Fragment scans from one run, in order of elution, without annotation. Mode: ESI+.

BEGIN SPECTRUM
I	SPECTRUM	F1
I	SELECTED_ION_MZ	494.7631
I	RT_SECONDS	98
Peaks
(88.1129, 95)
(136.9329, 20)
(184.0736, 59)
(228.9987, 31)
(313.2833, 48)
(376.1636, 20)
(431.1887, 21)
(431.2077, 14)
(432.1922, 78)
(463.7660, 22)
(464.2587, 58)
(472.7654, 37)
(473.2582, 59)
(476.3204, 52)
(477.2119, 100)
(477.2658, 30)
(478.3338, 37)
(479.3139, 7)
END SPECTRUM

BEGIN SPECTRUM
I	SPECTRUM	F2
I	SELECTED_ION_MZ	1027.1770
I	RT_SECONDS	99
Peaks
(459.2476, 5)
(460.2515, 1)
(485.2671, 2)
(486.2583, 1)
(518.3209, 35)
(519.3267, 11)
(544.3374, 12)
(545.3400, 4)
(599.4536, 1)
(1013.6559, 41)
(1014.6579, 38)
(1027.1622, 100)
END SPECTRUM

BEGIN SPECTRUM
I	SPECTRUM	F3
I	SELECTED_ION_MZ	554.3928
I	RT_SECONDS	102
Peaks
(184.0730, 12)
(478.3293, 6)
(496.3396, 100)
(554.3931, 16)
END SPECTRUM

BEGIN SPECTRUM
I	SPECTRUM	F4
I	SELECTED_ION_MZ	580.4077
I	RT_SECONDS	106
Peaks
(184.0738, 11)
(504.3467, 7)
(522.3566, 100)
(580.4095, 14)
END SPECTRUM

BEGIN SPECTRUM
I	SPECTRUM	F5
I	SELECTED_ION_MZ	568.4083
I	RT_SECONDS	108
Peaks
(184.0733, 30)
(492.3447, 5)
(509.2648, 11)
(510.3553, 100)
(568.4083, 15)
END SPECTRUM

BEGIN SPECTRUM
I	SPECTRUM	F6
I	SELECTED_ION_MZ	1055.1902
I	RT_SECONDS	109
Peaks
(104.1075, 2)
(473.2661, 2)
(474.2586, 2)
(485.2566, 2)
(522.3395, 2)
(532.3375, 8)
(533.3380, 5)
(533.3620, 2)
(534.3060, 2)
(544.3307, 6)
(545.3350, 4)
(546.3472, 2)
(560.3181, 2)
(591.3566, 1)
(1024.1095, 2)
(1043.6919, 5)
(1044.7086, 4)
(1055.1907, 100)
END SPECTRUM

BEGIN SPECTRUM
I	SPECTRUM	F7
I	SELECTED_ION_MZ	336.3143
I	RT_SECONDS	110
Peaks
(89.0606, 23)
(133.0860, 9)
(151.0968, 100)
(301.2889, 3)
(319.2852, 60)
(336.3148, 53)
END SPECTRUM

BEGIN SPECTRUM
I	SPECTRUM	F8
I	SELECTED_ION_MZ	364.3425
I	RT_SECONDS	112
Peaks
(84.0838, 6)
(88.1133, 6)
(89.0588, 6)
(137.0934, 3)
(151.0993, 13)
(154.0990, 3)
(156.1373, 3)
(179.0960, 3)
(251.0486, 7)
(252.0522, 8)
(281.1633, 12)
(287.1489, 3)
(304.2081, 9)
(304.2234, 21)
(319.2856, 7)
(347.2651, 5)
(347.3195, 6)
(364.3432, 100)
END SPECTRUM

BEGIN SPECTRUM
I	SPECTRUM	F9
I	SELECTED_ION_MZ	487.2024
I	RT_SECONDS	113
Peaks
(157.0641, 1)
(219.0563, 12)
(280.9972, 1)
(353.1294, 9)
(470.2773, 2)
(485.6609, 1)
(487.2010, 100)
END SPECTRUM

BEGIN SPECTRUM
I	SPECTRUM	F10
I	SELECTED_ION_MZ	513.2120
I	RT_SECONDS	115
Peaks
(184.0732, 6)
(185.0770, 4)
(186.0793, 5)
(457.1518, 100)
(495.3540, 7)
(513.2132, 41)
END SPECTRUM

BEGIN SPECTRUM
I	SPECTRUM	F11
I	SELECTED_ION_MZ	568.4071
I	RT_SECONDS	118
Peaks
(184.0737, 14)
(492.3456, 8)
(510.3555, 100)
(568.4075, 15)
END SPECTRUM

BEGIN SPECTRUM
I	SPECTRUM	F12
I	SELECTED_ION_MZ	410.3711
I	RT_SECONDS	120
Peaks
(59.0627, 33)
(88.1111, 2)
(151.0784, 2)
(165.0909, 1)
(177.0900, 1)
(205.1181, 1)
(265.1894, 2)
(323.2099, 3)
(327.1715, 1)
(375.2543, 2)
(410.3737, 100)
END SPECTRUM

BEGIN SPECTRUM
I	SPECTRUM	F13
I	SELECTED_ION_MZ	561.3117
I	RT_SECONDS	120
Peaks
(59.0637, 7)
(104.1089, 2)
(464.4081, 3)
(473.2642, 12)
(501.1724, 2)
(502.2347, 2)
(502.2560, 4)
(532.3384, 9)
(532.3611, 3)
(561.3099, 100)
END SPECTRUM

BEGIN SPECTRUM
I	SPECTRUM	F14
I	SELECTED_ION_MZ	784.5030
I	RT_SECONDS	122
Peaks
(184.0744, 4)
(254.1521, 3)
(433.1456, 2)
(489.2116, 2)
(510.3600, 2)
(511.2022, 2)
(529.3309, 2)
(532.3463, 8)
(540.2945, 7)
(548.3085, 4)
(621.1465, 6)
(621.1755, 3)
(660.2867, 3)
(724.2506, 3)
(724.3022, 2)
(767.2836, 7)
(767.3140, 3)
(784.5031, 100)
END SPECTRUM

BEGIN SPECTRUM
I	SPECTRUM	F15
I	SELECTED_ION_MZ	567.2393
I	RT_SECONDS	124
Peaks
(59.0632, 10)
(119.0851, 1)
(146.9813, 1)
(184.0764, 1)
(259.0078, 2)
(446.1986, 1)
(449.3226, 1)
(489.2423, 1)
(504.2947, 1)
(507.2568, 3)
(508.2501, 4)
(508.2699, 1)
(508.3583, 1)
(509.2880, 5)
(509.3755, 4)
(509.4042, 1)
(526.2302, 3)
(567.2395, 100)
END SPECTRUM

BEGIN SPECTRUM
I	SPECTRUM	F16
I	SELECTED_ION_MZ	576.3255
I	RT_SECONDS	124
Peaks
(88.1140, 34)
(119.0865, 29)
(133.0651, 8)
(235.1489, 2)
(263.1285, 13)
(307.1172, 4)
(397.2021, 12)
(411.1807, 7)
(531.2751, 70)
(576.3263, 100)
END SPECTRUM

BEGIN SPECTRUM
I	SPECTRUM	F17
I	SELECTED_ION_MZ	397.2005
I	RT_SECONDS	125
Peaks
(88.1141, 2)
(107.0882, 2)
(115.0538, 2)
(117.0724, 3)
(119.0860, 48)
(133.0710, 3)
(133.0959, 3)
(135.0820, 7)
(196.1246, 2)
(197.1305, 4)
(199.1112, 4)
(243.1813, 2)
(263.1284, 10)
(296.1940, 6)
(335.2898, 15)
(352.3206, 52)
(380.3360, 3)
(397.2023, 100)
END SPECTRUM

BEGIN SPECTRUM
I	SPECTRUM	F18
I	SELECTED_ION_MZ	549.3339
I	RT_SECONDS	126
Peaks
(119.0859, 39)
(120.0892, 16)
(133.0647, 9)
(134.0685, 4)
(263.1281, 11)
(264.1306, 9)
(307.1184, 4)
(308.1215, 3)
(377.0914, 7)
(397.2006, 5)
(398.2050, 15)
(412.1837, 8)
(433.1557, 4)
(489.2179, 12)
(532.2768, 100)
END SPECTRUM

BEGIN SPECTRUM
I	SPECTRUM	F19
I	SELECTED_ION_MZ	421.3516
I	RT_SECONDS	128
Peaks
(88.1137, 19)
(89.0588, 6)
(89.1209, 4)
(133.0857, 18)
(164.9709, 9)
(239.1477, 71)
(257.0020, 11)
(301.2202, 8)
(314.0141, 14)
(321.1469, 5)
(338.1454, 8)
(356.0869, 7)
(361.1807, 9)
(361.2224, 100)
(361.3348, 11)
(379.2285, 9)
(404.1450, 4)
(421.3560, 85)
END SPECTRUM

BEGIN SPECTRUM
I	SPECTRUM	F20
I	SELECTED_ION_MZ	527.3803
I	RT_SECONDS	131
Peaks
(125.0017, 1)
(127.0034, 1)
(184.0734, 22)
(185.0765, 13)
(186.0776, 16)
(187.0814, 4)
(280.1130, 1)
(327.2006, 2)
(328.2090, 2)
(341.3023, 1)
(454.1248, 2)
(457.1519, 8)
(471.1105, 3)
(509.3667, 7)
(510.1875, 26)
(510.3848, 2)
(524.3904, 1)
(527.3794, 100)
END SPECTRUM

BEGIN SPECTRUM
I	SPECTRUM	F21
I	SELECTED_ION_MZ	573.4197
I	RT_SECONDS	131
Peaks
(317.1898, 3)
(453.1845, 22)
(457.1476, 1)
(487.2697, 1)
(487.2791, 1)
(488.2719, 1)
(511.2025, 1)
(512.1970, 1)
(513.2095, 8)
(514.3014, 1)
(532.1713, 4)
(543.3390, 2)
(546.3480, 1)
(547.3450, 1)
(554.3453, 1)
(555.4321, 1)
(562.3228, 1)
(573.4174, 100)
END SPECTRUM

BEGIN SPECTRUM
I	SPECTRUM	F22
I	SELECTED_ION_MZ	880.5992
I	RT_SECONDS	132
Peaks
(119.0860, 5)
(151.0962, 6)
(333.2993, 5)
(350.3245, 9)
(397.2006, 9)
(411.1844, 6)
(531.2713, 100)
(546.3473, 11)
(548.3008, 47)
(553.2593, 6)
(623.3396, 5)
(624.3417, 3)
(818.5577, 6)
(820.5628, 31)
(880.5955, 39)
END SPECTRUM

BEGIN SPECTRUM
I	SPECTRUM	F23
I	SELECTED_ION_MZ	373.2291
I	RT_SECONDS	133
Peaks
(95.0845, 7)
(135.1204, 7)
(155.0858, 8)
(235.1465, 7)
(246.2322, 16)
(264.2391, 14)
(283.2670, 12)
(284.2642, 25)
(295.1922, 100)
(313.2107, 23)
(320.3058, 19)
(338.2823, 29)
(338.3262, 18)
(355.2206, 24)
(356.1100, 17)
(356.1312, 10)
(356.2967, 40)
(356.3394, 16)
END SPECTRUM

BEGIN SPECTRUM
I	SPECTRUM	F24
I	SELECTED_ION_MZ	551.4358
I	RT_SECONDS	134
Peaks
(119.0856, 10)
(120.0898, 7)
(184.0726, 18)
(185.0779, 6)
(237.1638, 3)
(238.1662, 5)
(295.1943, 100)
(491.2296, 3)
(534.2874, 50)
(551.4323, 74)
END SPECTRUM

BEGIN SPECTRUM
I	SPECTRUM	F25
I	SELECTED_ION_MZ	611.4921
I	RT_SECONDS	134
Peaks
(184.0737, 17)
(295.1937, 45)
(506.3604, 4)
(524.3694, 100)
(551.4338, 50)
END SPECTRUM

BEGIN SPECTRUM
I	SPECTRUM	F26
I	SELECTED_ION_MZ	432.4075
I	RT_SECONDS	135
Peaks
(100.1122, 34)
(107.0835, 5)
(119.0868, 40)
(133.0648, 3)
(135.0801, 14)
(147.0660, 3)
(281.1378, 5)
(295.1147, 3)
(415.2117, 85)
(415.2459, 8)
(432.4034, 100)
END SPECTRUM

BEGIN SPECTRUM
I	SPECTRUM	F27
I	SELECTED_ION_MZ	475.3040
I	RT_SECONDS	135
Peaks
(295.1945, 100)
(355.2172, 31)
(355.2493, 13)
(415.2738, 8)
END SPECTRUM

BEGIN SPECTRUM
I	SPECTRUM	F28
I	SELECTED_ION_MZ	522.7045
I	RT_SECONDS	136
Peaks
(86.0970, 4)
(88.1110, 3)
(104.1073, 13)
(166.0630, 6)
(184.0736, 100)
(341.3134, 4)
(477.2125, 6)
(504.3111, 5)
(504.3412, 55)
END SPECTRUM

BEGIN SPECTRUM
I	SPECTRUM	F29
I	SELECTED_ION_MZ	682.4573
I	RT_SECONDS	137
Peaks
(104.1078, 5)
(554.3350, 54)
(562.3197, 9)
(622.3384, 100)
(664.2629, 3)
(682.4540, 21)
END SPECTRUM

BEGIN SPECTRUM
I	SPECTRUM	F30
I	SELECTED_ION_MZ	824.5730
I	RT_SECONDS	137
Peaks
(465.2382, 12)
(487.2793, 9)
(524.3651, 2)
(525.3646, 2)
(546.3531, 51)
(547.3561, 2)
(562.3237, 2)
(568.3253, 4)
(720.2750, 2)
(720.3196, 6)
(824.5702, 100)
END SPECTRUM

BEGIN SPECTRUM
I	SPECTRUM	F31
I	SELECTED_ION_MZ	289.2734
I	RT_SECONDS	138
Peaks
(88.1143, 5)
(89.0652, 42)
(107.0712, 100)
(229.0062, 33)
(289.2743, 61)
END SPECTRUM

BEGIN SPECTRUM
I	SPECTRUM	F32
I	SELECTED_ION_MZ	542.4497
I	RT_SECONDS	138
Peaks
(89.0609, 3)
(90.0639, 1)
(133.0854, 5)
(134.0897, 2)
(135.0922, 1)
(177.1135, 2)
(178.1164, 1)
(179.1190, 1)
(240.1491, 1)
(285.1760, 1)
(327.2035, 7)
(328.2069, 15)
(329.2077, 18)
(483.2335, 2)
(525.4281, 10)
(525.4609, 1)
(540.7363, 1)
(542.4543, 100)
END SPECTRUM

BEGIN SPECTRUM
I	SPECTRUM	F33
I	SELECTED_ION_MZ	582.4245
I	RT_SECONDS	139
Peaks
(184.0739, 12)
(506.3626, 8)
(524.3716, 100)
(582.4258, 13)
END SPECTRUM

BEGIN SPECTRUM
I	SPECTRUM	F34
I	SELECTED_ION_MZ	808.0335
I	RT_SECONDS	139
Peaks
(487.2781, 22)
(546.3531, 100)
(808.0312, 30)
END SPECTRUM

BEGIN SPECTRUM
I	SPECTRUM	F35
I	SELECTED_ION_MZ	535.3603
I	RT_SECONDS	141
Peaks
(104.1081, 8)
(184.0737, 14)
(341.3055, 6)
(487.2805, 35)
(490.3147, 7)
(506.3591, 16)
(524.3705, 100)
(535.3538, 49)
END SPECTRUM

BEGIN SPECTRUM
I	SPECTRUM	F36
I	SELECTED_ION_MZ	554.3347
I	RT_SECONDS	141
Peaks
(104.1069, 6)
(147.0210, 7)
(184.0722, 6)
(321.0304, 24)
(371.0943, 5)
(377.0918, 80)
(433.1537, 41)
(481.1326, 11)
(487.2792, 9)
(487.2991, 5)
(494.1735, 8)
(496.3368, 11)
(496.3711, 6)
(503.2368, 9)
(537.1937, 100)
(537.4495, 4)
(546.3466, 23)
(554.3372, 69)
END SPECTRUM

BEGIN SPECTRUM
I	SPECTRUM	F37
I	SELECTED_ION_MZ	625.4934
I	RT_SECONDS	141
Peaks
(184.0736, 9)
(506.3637, 6)
(524.3703, 100)
(525.3686, 3)
(625.4935, 12)
END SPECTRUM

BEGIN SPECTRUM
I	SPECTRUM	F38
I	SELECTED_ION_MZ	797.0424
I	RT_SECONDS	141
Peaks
(104.1072, 3)
(184.0737, 5)
(487.2810, 18)
(506.3608, 5)
(524.3718, 77)
(546.3527, 100)
(797.0383, 37)
END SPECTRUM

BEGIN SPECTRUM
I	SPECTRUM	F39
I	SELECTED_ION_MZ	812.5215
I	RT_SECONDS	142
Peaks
(104.1084, 5)
(184.0680, 4)
(506.3611, 8)
(521.2747, 1)
(524.3702, 15)
(530.3693, 5)
(530.3987, 7)
(546.3406, 2)
(546.3732, 2)
(649.2332, 1)
(657.2524, 3)
(809.9226, 1)
(812.5103, 100)
END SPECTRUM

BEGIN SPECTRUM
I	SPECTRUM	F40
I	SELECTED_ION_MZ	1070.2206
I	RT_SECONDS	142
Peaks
(487.2765, 22)
(488.2796, 4)
(546.3527, 87)
(547.3533, 27)
(805.0304, 3)
(1070.2153, 100)
END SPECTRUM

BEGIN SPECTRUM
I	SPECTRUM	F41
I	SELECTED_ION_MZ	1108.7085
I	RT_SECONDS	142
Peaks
(104.1063, 4)
(487.2840, 7)
(524.3635, 9)
(525.3840, 3)
(546.3499, 27)
(547.3590, 12)
(565.3352, 2)
(627.4641, 7)
(628.4553, 2)
(1026.6261, 5)
(1048.7314, 4)
(1049.7388, 9)
(1050.7451, 44)
(1069.7147, 7)
(1070.7146, 9)
(1077.7026, 55)
(1078.7026, 15)
(1108.7117, 100)
END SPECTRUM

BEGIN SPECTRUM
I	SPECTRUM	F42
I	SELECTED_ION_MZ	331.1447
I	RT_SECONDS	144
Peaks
(91.0556, 6)
(98.9859, 11)
(149.0239, 9)
(150.0271, 6)
(174.9888, 4)
(205.1006, 10)
(220.1248, 79)
(223.1473, 4)
(225.0677, 5)
(234.1419, 4)
(235.1482, 76)
(236.1198, 10)
(251.1414, 8)
(252.9949, 5)
(281.1114, 6)
(313.1328, 5)
(314.1479, 15)
(331.1469, 100)
END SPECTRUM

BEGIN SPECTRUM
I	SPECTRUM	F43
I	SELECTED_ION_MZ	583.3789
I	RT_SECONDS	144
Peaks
(184.0737, 9)
(219.1750, 23)
(507.3650, 6)
(524.3714, 13)
(525.3763, 100)
END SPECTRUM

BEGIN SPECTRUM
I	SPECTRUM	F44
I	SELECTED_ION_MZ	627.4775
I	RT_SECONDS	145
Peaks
(104.1076, 12)
(184.0723, 1)
(219.1760, 1)
(507.3556, 1)
(508.3481, 1)
(511.2908, 1)
(524.3728, 3)
(525.3788, 7)
(526.3801, 14)
(528.3680, 1)
(545.4048, 1)
(565.3143, 1)
(567.3206, 1)
(568.3891, 1)
(610.5074, 1)
(625.4860, 1)
(627.4728, 100)
END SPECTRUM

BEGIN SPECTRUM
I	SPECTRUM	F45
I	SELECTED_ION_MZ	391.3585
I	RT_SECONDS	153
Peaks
(113.1326, 3)
(149.0236, 100)
(167.0340, 13)
(195.1225, 9)
(261.1451, 3)
(279.1582, 9)
END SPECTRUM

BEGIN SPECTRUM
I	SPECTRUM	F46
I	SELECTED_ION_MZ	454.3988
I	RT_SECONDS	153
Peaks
(89.0616, 5)
(90.0651, 2)
(133.0863, 6)
(134.0902, 4)
(135.0894, 2)
(177.1128, 2)
(178.1202, 3)
(195.1252, 1)
(239.1506, 17)
(240.1524, 23)
(241.1544, 22)
(413.2576, 1)
(419.3502, 3)
(437.3765, 40)
(454.3982, 100)
END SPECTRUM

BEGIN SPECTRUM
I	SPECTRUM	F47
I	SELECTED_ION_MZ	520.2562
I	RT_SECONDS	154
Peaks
(104.1060, 8)
(147.0219, 8)
(184.0724, 31)
(241.0604, 6)
(321.0315, 35)
(377.0931, 100)
(433.1528, 32)
(433.1757, 5)
(502.3276, 15)
(503.2347, 94)
(520.2617, 37)
END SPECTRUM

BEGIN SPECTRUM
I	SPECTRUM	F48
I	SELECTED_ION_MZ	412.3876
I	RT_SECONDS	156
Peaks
(59.0641, 27)
(83.0902, 4)
(88.1147, 2)
(100.1152, 19)
(102.1324, 4)
(115.0764, 2)
(133.0648, 5)
(134.0741, 3)
(197.1588, 2)
(214.1751, 4)
(311.2070, 7)
(335.2942, 5)
(352.3244, 7)
(394.3242, 3)
(395.3324, 17)
(412.3913, 100)
END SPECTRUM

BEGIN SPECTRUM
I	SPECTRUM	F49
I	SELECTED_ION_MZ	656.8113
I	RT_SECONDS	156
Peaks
(525.1779, 7)
(526.1825, 5)
(527.1874, 8)
(581.2423, 33)
(582.2439, 9)
(583.2477, 36)
(637.3047, 94)
(638.3075, 3)
(639.3118, 100)
(640.3152, 5)
(648.2964, 4)
(654.3319, 15)
(656.8070, 35)
END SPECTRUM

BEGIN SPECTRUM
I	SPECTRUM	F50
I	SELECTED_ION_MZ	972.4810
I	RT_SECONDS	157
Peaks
(581.2428, 17)
(637.3051, 100)
(638.3087, 3)
(654.3320, 35)
(972.4788, 27)
END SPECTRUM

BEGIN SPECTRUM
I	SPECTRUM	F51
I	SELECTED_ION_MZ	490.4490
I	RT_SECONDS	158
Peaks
(55.0577, 3)
(100.1130, 29)
(309.2114, 47)
(310.2137, 68)
(370.2342, 26)
(370.2681, 11)
(391.2900, 2)
(391.3138, 3)
(430.2640, 5)
(430.2913, 10)
(430.3208, 3)
(437.2407, 3)
(455.3403, 4)
(473.1467, 3)
(473.2971, 3)
(473.3263, 5)
(490.4471, 100)
END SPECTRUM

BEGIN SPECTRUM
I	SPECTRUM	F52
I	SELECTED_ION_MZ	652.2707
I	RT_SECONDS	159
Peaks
(184.0739, 7)
(635.2931, 100)
(643.3087, 5)
(645.3150, 4)
END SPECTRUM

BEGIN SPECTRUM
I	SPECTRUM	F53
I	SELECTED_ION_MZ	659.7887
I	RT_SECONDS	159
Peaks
(659.2863, 100)
(659.7863, 10)
END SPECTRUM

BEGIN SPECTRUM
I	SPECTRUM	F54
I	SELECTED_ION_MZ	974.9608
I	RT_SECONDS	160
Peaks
(581.2410, 13)
(637.3050, 100)
(638.3080, 8)
(639.3121, 6)
(640.3137, 3)
(654.3255, 22)
(659.2853, 76)
(966.4487, 5)
(974.9576, 75)
END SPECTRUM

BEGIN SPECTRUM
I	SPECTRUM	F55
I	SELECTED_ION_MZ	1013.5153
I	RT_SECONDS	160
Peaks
(376.3197, 35)
(377.3206, 25)
(525.1810, 6)
(581.2422, 19)
(637.3057, 97)
(638.3174, 5)
(654.3295, 21)
(654.3680, 7)
(659.2880, 41)
(736.4067, 100)
(737.4112, 5)
(893.2375, 4)
(893.2818, 8)
(953.2918, 5)
(974.9221, 45)
(974.9813, 4)
(975.4225, 5)
(1013.5231, 63)
END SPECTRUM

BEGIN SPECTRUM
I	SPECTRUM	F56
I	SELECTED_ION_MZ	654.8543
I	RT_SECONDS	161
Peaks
(337.0243, 4)
(393.0862, 4)
(525.1804, 13)
(581.2441, 45)
(582.2473, 14)
(637.3061, 100)
(638.3101, 51)
END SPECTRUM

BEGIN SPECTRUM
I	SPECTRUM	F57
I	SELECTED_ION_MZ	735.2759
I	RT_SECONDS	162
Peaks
(58.0677, 1)
(99.0918, 1)
(553.2519, 1)
(555.2751, 2)
(581.2554, 1)
(617.1715, 3)
(673.1647, 1)
(673.2261, 1)
(673.2975, 1)
(675.2686, 4)
(675.3267, 2)
(705.2541, 1)
(735.2749, 100)
END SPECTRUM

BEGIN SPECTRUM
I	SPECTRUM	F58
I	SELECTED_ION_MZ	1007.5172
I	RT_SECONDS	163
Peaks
(369.3005, 81)
(370.3008, 100)
(371.1772, 7)
(371.3041, 25)
(553.2387, 7)
(637.3134, 13)
(638.3030, 14)
(654.3174, 7)
(724.4086, 34)
(725.3949, 10)
(736.2731, 8)
(945.3438, 7)
(946.5289, 7)
(947.3268, 7)
(947.3845, 7)
(947.4453, 7)
(947.4996, 22)
(947.5309, 6)
END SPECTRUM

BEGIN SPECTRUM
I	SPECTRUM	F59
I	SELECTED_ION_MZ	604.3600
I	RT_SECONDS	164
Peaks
(74.0981, 15)
(88.1136, 1)
(119.0866, 3)
(133.0652, 1)
(263.1287, 1)
(397.2029, 1)
(411.1965, 1)
(487.2767, 2)
(531.2745, 14)
(544.1968, 1)
(546.3555, 5)
(587.3359, 1)
(602.4423, 1)
(604.3613, 100)
END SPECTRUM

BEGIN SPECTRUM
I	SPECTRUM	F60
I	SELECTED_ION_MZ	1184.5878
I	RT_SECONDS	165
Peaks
(397.2021, 6)
(411.1809, 5)
(531.2739, 100)
(548.2988, 7)
(637.3027, 30)
(654.3344, 13)
(1184.6001, 70)
END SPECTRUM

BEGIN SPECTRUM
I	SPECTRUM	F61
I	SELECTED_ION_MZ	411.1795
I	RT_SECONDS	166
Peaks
(59.0647, 6)
(88.1118, 2)
(127.0880, 3)
(133.0655, 53)
(215.1093, 5)
(243.1052, 9)
(277.1137, 6)
(298.9193, 2)
(304.9328, 3)
(310.1492, 3)
(324.1794, 3)
(324.2061, 3)
(350.8935, 4)
(350.9212, 3)
(350.9801, 3)
(351.0151, 8)
(393.2329, 5)
(411.1783, 100)
END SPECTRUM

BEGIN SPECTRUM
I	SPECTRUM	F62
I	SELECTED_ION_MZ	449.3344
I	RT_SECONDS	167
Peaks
(59.0627, 51)
(88.1157, 3)
(97.0781, 2)
(282.9688, 2)
(344.9725, 5)
(362.2200, 3)
(366.1850, 3)
(366.2138, 12)
(366.9727, 2)
(387.0814, 2)
(389.2323, 4)
(389.2518, 2)
(431.3154, 7)
(449.3401, 100)
END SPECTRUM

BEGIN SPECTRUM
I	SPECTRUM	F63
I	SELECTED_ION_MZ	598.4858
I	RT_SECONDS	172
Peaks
(59.0623, 2)
(89.0607, 2)
(133.0849, 3)
(177.1123, 2)
(221.1359, 1)
(299.2944, 2)
(343.3242, 2)
(371.2282, 3)
(538.2861, 2)
(539.2622, 2)
(545.4920, 1)
(581.4622, 25)
(596.5839, 1)
(598.4881, 100)
END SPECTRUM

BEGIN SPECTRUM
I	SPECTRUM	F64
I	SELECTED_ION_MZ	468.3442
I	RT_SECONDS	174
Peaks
(88.1128, 3)
(89.0615, 5)
(133.0857, 10)
(177.1113, 7)
(195.1254, 2)
(283.1758, 55)
(327.3118, 3)
(327.3194, 2)
(348.0058, 2)
(425.2999, 19)
(450.3373, 11)
(451.3634, 13)
(451.3850, 6)
(468.3483, 100)
END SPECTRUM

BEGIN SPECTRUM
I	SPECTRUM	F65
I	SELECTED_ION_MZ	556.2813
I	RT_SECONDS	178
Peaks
(133.0854, 11)
(159.0800, 14)
(177.1123, 7)
(223.0636, 14)
(225.0597, 7)
(268.9963, 8)
(283.0482, 11)
(355.0691, 17)
(356.0701, 11)
(357.0690, 36)
(371.1005, 21)
(371.2273, 49)
(372.1029, 16)
(373.1001, 64)
(483.1948, 9)
(539.1444, 11)
(539.2557, 100)
(539.4269, 12)
END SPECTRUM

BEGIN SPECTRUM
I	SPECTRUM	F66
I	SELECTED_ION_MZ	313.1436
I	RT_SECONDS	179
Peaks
(88.1117, 5)
(91.0552, 68)
(149.0231, 100)
(205.0854, 29)
(212.1370, 4)
(239.0687, 3)
(252.9913, 4)
(269.0325, 3)
(296.2064, 5)
(313.1458, 55)
END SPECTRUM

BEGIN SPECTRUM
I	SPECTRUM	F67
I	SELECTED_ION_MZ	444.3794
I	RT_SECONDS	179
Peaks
(59.0632, 31)
(88.1135, 5)
(185.1140, 6)
(309.2088, 6)
(310.2132, 12)
(315.1790, 8)
(323.2220, 18)
(324.2290, 88)
(381.3823, 7)
(383.2468, 5)
(384.2500, 14)
(384.2866, 5)
(399.2512, 8)
(409.3673, 7)
(427.2473, 7)
(427.2986, 6)
(427.3102, 14)
(444.3803, 100)
END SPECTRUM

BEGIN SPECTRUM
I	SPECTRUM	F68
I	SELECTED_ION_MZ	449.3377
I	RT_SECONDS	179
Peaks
(59.0628, 39)
(306.1530, 2)
(329.2206, 2)
(366.2203, 2)
(367.2856, 11)
(389.1825, 2)
(389.2552, 25)
(393.0833, 2)
(404.2529, 3)
(405.2606, 4)
(414.3181, 2)
(432.3482, 2)
(449.3426, 100)
END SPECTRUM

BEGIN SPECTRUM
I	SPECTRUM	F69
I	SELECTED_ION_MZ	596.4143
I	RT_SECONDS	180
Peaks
(123.0438, 13)
(403.3566, 100)
(427.3567, 13)
(536.2117, 4)
(543.3725, 15)
(543.4809, 4)
(561.4900, 13)
(579.3838, 9)
(596.4197, 88)
END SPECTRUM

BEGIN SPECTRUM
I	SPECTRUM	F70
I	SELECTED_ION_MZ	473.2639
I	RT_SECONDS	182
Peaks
(59.0622, 15)
(88.1139, 8)
(102.1290, 1)
(219.1773, 1)
(220.1773, 1)
(413.2624, 34)
(413.2917, 7)
(473.2632, 100)
END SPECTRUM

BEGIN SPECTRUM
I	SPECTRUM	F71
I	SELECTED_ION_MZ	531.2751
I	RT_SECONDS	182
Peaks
(119.0860, 59)
(133.0647, 12)
(235.1487, 3)
(243.1020, 3)
(263.1281, 10)
(307.1184, 6)
(397.2015, 13)
(411.1808, 10)
(531.2755, 100)
END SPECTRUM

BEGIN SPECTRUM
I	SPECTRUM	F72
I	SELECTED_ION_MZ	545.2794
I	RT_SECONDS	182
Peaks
(183.0409, 14)
(229.0016, 32)
(379.1033, 10)
(435.1705, 100)
(545.2780, 54)
END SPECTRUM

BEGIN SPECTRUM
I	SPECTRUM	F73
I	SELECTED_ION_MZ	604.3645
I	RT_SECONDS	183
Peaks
(74.0973, 12)
(88.1151, 13)
(177.0643, 4)
(197.1315, 4)
(214.1508, 3)
(413.2632, 4)
(435.1712, 12)
(484.1945, 24)
(531.2668, 48)
(531.2875, 12)
(546.3463, 16)
(586.4985, 8)
(587.3212, 85)
(604.3661, 100)
END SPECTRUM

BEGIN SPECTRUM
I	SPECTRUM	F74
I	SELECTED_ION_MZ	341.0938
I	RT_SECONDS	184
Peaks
(59.0625, 9)
(88.1148, 2)
(91.0562, 2)
(152.0612, 9)
(153.0743, 3)
(156.9811, 3)
(165.0706, 5)
(229.0418, 11)
(242.0983, 2)
(247.0504, 4)
(251.0441, 3)
(296.2917, 7)
(323.2235, 78)
(341.0941, 100)
END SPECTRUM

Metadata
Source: Rattus norvegicus
Sex: Male
Treatment: untrained control
Method: RP LC-QTOF
Material: plasma
Time: 14 week of age
Strain: low capacity runner (LCR)
Study: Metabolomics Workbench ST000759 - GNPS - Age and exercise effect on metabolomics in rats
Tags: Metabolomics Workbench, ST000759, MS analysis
